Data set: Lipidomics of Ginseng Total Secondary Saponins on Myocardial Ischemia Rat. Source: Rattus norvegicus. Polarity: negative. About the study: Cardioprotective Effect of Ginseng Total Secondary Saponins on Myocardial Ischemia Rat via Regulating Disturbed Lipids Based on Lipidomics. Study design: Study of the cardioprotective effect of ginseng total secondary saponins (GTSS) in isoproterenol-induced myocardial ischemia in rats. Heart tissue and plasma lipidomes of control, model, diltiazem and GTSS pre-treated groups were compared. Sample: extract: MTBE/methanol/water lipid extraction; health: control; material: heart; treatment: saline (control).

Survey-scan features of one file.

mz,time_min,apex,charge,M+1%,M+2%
758.403,10.31,3.4e4,1,49,13
712.397,10.31,3.0e4,1,38,9
776.413,10.35,3.0e4,1,44,-
723.594,10.44,1.6e6,1,42,9
722.598,10.44,3.4e5,-,-,-
713.473,10.44,8.5e4,1,36,28
826.558,10.44,6.0e4,1,47,26
853.577,10.44,5.9e4,1,45,11
728.626,10.44,2.7e4,1,55,-
808.572,10.44,1.7e4,1,44,-
719.563,10.44,1.5e4,1,47,-
740.492,10.46,1.1e5,1,31,6
455.319,10.46,2.0e4,1,28,-
457.298,10.46,1.9e4,1,32,-
760.418,10.51,3.8e5,1,44,10
714.413,10.51,1.9e5,1,47,10
750.389,10.51,1.5e5,1,44,29
777.408,10.51,7.0e4,1,47,11
828.407,10.51,4.8e4,1,47,-
799.429,10.51,3.1e4,1,50,11
734.394,10.58,3.6e5,1,44,32
783.434,10.58,3.9e4,1,45,12
745.455,10.58,2.2e4,1,19,-
812.411,10.58,1.7e4,1,52,-
744.422,10.60,6.9e6,1,45,10
698.417,10.60,2.3e6,1,44,9
761.412,10.60,8.5e4,1,45,8
508.282,10.60,5.4e4,1,32,-
954.661,10.60,1.6e4,1,61,-
699.405,10.61,1.7e4,-,-,-
555.311,10.70,2.1e4,1,23,-
723.502,10.72,1.7e5,1,37,9
836.586,10.72,7.5e4,1,46,11
923.504,10.74,1.1e6,1,46,11
853.576,10.74,2.4e5,1,43,9
826.558,10.74,1.9e5,1,42,27
966.661,10.74,4.6e4,1,58,19
461.752,10.74,4.2e4,2,45,-
947.508,10.74,1.7e4,1,64,26
740.492,10.76,2.7e5,1,32,7
713.473,10.76,1.9e5,1,33,29
939.641,10.76,4.4e4,1,56,26
945.487,10.83,9.6e4,1,49,11
1013.476,10.83,2.1e4,1,54,20
772.454,11.03,1.6e4,-,-,-
861.469,11.08,4.1e4,1,43,13
925.523,11.10,3.8e4,1,49,-
419.295,11.12,8.3e4,1,30,5
723.502,11.12,6.3e4,1,40,9
897.490,11.15,2.0e4,1,41,-
713.473,11.17,1.4e5,1,39,32
826.558,11.19,1.3e5,1,42,29
945.486,11.19,1.1e5,1,54,11
1013.475,11.19,1.9e4,1,43,-
923.504,11.21,1.7e6,1,46,12
740.492,11.21,2.7e5,1,36,7
853.576,11.21,2.1e5,1,45,10
461.752,11.21,6.7e4,2,54,-
837.468,11.22,1.2e5,1,43,10
966.661,11.22,4.9e4,1,57,11
911.484,11.22,4.3e4,1,51,11
939.641,11.22,3.4e4,1,52,28
887.485,11.24,4.3e4,1,46,15
879.476,11.26,4.7e4,1,46,8
863.378,11.27,1.5e4,1,47,-
863.482,11.31,4.8e6,1,46,11
431.742,11.31,1.6e5,2,51,-
431.747,11.31,4.1e4,2,44,-
864.454,11.31,1.7e4,1,35,21
885.466,11.32,1.9e5,1,45,9
953.454,11.32,2.9e4,-,-,-
762.508,11.48,2.5e4,1,61,10
863.463,11.50,3.5e4,-,-,-
889.500,11.53,6.6e4,1,52,15
817.502,11.53,2.9e4,1,57,13
849.468,11.55,1.3e5,1,46,11
871.450,11.55,1.8e4,1,47,16
564.344,11.57,3.8e4,1,33,-
639.411,11.59,9.1e4,1,35,7
925.522,11.59,8.0e4,1,51,15
740.493,11.68,2.2e5,1,34,8
713.473,11.68,1.9e5,1,32,29
826.557,11.68,1.6e5,1,45,25
853.576,11.68,1.4e5,1,44,9
573.358,11.68,5.2e4,1,39,-
966.661,11.68,1.9e4,1,61,21
738.508,11.70,1.5e5,1,44,10
939.641,11.70,4.0e4,1,51,22
788.524,11.70,3.7e4,1,45,-
941.702,11.70,2.9e4,-,-,-
769.502,11.71,1.6e5,1,43,12
817.502,11.71,3.5e4,1,46,-
665.427,11.71,2.2e4,-,-,-
881.518,11.73,1.1e5,1,47,17
830.497,11.73,4.2e4,1,44,-
723.503,11.73,3.5e4,1,45,9
865.499,11.75,1.0e6,1,47,12
784.492,11.75,1.1e5,1,51,11
857.517,11.75,1.1e5,1,47,10
887.482,11.75,1.0e5,1,50,11
714.508,11.75,6.9e4,1,45,12
937.521,11.75,5.4e4,1,47,9
431.742,11.75,5.2e4,2,43,-
869.533,11.75,5.0e4,1,54,-
432.750,11.75,4.6e4,2,47,-
924.509,11.75,4.1e4,-,-,-
922.560,11.75,3.5e4,1,59,19
839.484,11.75,2.3e4,1,36,-
916.533,11.75,2.1e4,-,-,-
863.436,11.75,1.9e4,1,54,30
890.503,11.75,1.7e4,-,-,-
848.544,11.76,1.5e5,1,59,13
768.495,11.76,3.2e4,-,-,-
822.529,11.76,2.9e4,1,45,-
790.539,11.76,2.5e4,1,47,-
601.254,11.76,2.2e4,1,25,-
806.497,11.76,2.0e4,-,-,-
1062.460,11.76,1.7e4,1,54,57
764.523,11.78,1.7e5,1,47,9
819.518,11.78,1.5e5,1,47,12
891.515,11.78,9.0e4,1,44,11
745.550,11.78,4.8e4,1,44,-
531.350,11.78,3.7e4,1,34,-
793.503,11.78,3.5e4,1,47,-
834.507,11.78,3.3e4,1,51,-
836.586,11.78,3.3e4,1,56,9
575.357,11.78,3.0e4,1,28,-
943.701,11.78,2.1e4,1,69,-
942.705,11.78,1.9e4,-,-,-
844.512,11.80,2.2e5,1,47,14
743.487,11.80,5.6e4,1,37,10
851.484,11.80,2.4e4,1,45,-
740.524,11.81,4.3e4,1,57,-
615.390,11.83,6.6e4,1,35,-
763.469,11.83,2.5e4,1,38,61
898.560,11.85,9.2e4,1,57,17
837.489,11.85,5.4e4,1,42,10
769.501,11.87,1.1e6,1,42,9
877.498,11.87,4.4e5,1,46,11
806.497,11.87,2.9e4,1,46,13
438.750,11.87,1.7e4,2,41,-
945.487,11.87,1.6e4,1,43,-
798.528,11.90,4.0e4,1,43,9
736.491,11.90,2.5e4,1,43,-
874.558,11.92,9.0e5,1,51,13
942.547,11.92,6.8e4,1,51,15
437.280,11.92,3.2e4,2,59,-
810.507,11.92,3.1e4,1,43,-
723.502,11.92,2.5e4,1,35,-
857.517,11.94,2.1e5,1,47,12
820.512,11.94,4.7e4,-,-,-
771.518,11.94,4.2e4,1,50,-
774.528,11.94,4.1e4,1,51,9
760.492,11.94,2.9e4,1,47,-
836.522,11.94,1.6e4,1,59,-
796.512,11.96,4.9e4,1,49,9
824.543,11.97,2.3e5,1,47,-
833.517,11.97,8.6e4,1,38,11
892.532,11.97,2.3e4,1,54,-
786.507,11.99,5.2e5,1,47,11
883.533,11.99,2.3e5,1,52,13
854.494,11.99,6.2e4,1,50,11
800.544,12.03,1.4e5,1,47,10
876.576,12.03,8.3e4,1,56,13
850.558,12.04,2.6e6,1,51,12
918.547,12.04,9.0e4,1,48,12
859.533,12.04,8.8e4,1,55,16
425.280,12.04,8.3e4,2,61,-
719.487,12.04,2.3e4,1,36,-
425.285,12.04,2.2e4,2,46,-
821.516,12.04,1.9e4,-,-,-
846.528,12.06,3.0e4,1,47,-
826.558,12.09,2.6e6,1,46,11
745.502,12.09,1.6e5,1,42,10
894.547,12.09,8.5e4,1,54,15
413.280,12.09,8.4e4,2,59,-
413.285,12.09,2.2e4,2,39,-
736.492,12.09,2.0e4,1,40,-
812.544,12.11,3.4e4,1,56,15
788.523,12.13,3.8e4,1,55,13
871.533,12.13,1.8e4,1,44,-
771.517,12.15,7.6e4,1,43,41
796.513,12.15,5.7e4,1,37,-
909.550,12.15,4.5e4,1,50,-
830.494,12.15,1.6e4,1,54,-
747.564,12.16,4.9e5,1,41,8
822.528,12.16,4.4e4,1,47,-
788.544,12.16,2.9e4,1,49,-
815.552,12.16,2.2e4,1,40,-
772.511,12.18,6.7e4,1,47,10
738.506,12.20,5.0e5,1,40,9
834.528,12.20,2.8e5,1,59,15
876.575,12.20,1.6e5,1,49,15
798.528,12.20,6.3e4,1,46,-
806.494,12.20,2.3e4,1,47,-
733.501,12.20,1.9e4,-,-,-
911.565,12.21,3.3e4,1,58,-
953.536,12.21,2.8e4,-,-,-
442.780,12.21,2.6e4,-,-,-
740.491,12.21,1.5e4,-,-,-
